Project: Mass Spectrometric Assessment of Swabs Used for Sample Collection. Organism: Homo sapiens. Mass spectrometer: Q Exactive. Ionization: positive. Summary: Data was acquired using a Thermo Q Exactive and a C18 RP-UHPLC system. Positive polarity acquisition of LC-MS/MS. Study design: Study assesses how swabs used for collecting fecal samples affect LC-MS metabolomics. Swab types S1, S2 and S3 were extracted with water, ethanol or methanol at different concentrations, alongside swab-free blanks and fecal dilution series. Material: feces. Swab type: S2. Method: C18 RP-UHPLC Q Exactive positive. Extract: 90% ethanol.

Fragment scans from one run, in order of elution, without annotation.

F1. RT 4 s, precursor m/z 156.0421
strong (>30%): 156.0423 113.9638 72.9374 131.9744
medium (5-30%): 90.9479 74.0967 132.9589 130.0630
weak (<5%): 150.9690

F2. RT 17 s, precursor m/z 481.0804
strong (>30%): 198.9855 301.0170 240.9962
medium (5-30%): 228.9962 216.9963 180.9748 259.0067 319.0266 210.9860 302.0184 199.9866

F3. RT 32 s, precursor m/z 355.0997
strong (>30%): 355.0993
medium (5-30%): 192.0393 85.0287 336.1075
weak (<5%): 282.1842 70.0658 205.0488 84.0808 266.0800 179.1929 180.8424 125.0602 130.9409 83.0492

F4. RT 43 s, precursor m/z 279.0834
strong (>30%): 136.0757 120.0807 105.0333 207.9504 234.9890 161.0599 91.0540 64.0861

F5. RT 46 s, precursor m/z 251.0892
strong (>30%): 251.0890
medium (5-30%): 80.0500 224.0000 87.0440 205.9904
weak (<5%): 101.0602 84.0800 81.9723 162.0545 97.0285 74.1084

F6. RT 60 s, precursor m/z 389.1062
strong (>30%): 389.1049
medium (5-30%): 329.0851 86.0967
weak (<5%): 305.1558 129.1029 151.8613 102.0551 111.8859 106.0825 68.0340

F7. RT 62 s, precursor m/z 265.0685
strong (>30%): 265.0668
medium (5-30%): 105.0332 165.1018 252.1290 150.9831
weak (<5%): 236.2947 139.8841 120.0804 79.9880 59.0121

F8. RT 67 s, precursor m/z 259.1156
strong (>30%): 259.1161
medium (5-30%): 86.0603 84.0811 114.0561 98.9210 115.9526 193.1487 78.9572 86.8799 74.0800 66.9416

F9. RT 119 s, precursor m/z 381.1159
strong (>30%): 381.1139
medium (5-30%): 140.1184 70.0654 311.7697 306.0688 128.1067

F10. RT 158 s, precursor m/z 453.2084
strong (>30%): 167.0705 137.0601 123.0448 435.2198 87.0436
medium (5-30%): 327.8476 181.0514 282.9662 215.2514 138.0630 295.3105 86.0966 84.0452

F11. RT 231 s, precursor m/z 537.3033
strong (>30%): 537.2957
medium (5-30%): 89.0600 81.0340 284.8742 83.0497 86.0966 149.0959 351.2940 55.0548 115.0659 180.1025 215.9713 79.0153

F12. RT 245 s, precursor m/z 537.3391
strong (>30%): 537.3362
medium (5-30%): 125.0960 81.0340 131.0853 89.0599 55.0548 107.0493 79.0545 109.0651 167.0707 135.0806 81.0703 109.1017 95.0860

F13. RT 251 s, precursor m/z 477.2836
strong (>30%): 477.2900
medium (5-30%): 89.0600 131.0857 81.0699 107.0860 361.1631 93.0700 99.0444 125.0964 83.0492 97.0651 109.0651 274.1155 105.0704

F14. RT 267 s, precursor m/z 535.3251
strong (>30%): 335.1831 309.1679 81.0700 125.0962 362.2350 355.1191 137.0598 83.0494 107.0858 95.0493 379.2128 319.1526 149.0592 251.1243

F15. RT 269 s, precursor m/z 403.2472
strong (>30%): 99.0444 385.2385 287.1260 151.0759 125.0963 159.1169 83.0858 95.0859 133.1024 107.0856 97.0652 105.0703 93.0703 105.0338

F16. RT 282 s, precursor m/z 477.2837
strong (>30%): 477.2815
medium (5-30%): 125.0964 107.0858 134.0968 95.0494 109.1014 135.0808 99.0442 95.0854 124.1122 119.0863 71.0495 459.2700 59.0496

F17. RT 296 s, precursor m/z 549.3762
strong (>30%): 549.3779
weak (<5%): 123.0419 95.0493 159.1179 55.0548 135.0808 93.0701 95.0859 333.1664 83.0858 541.8685 133.1012 125.0975 67.0546
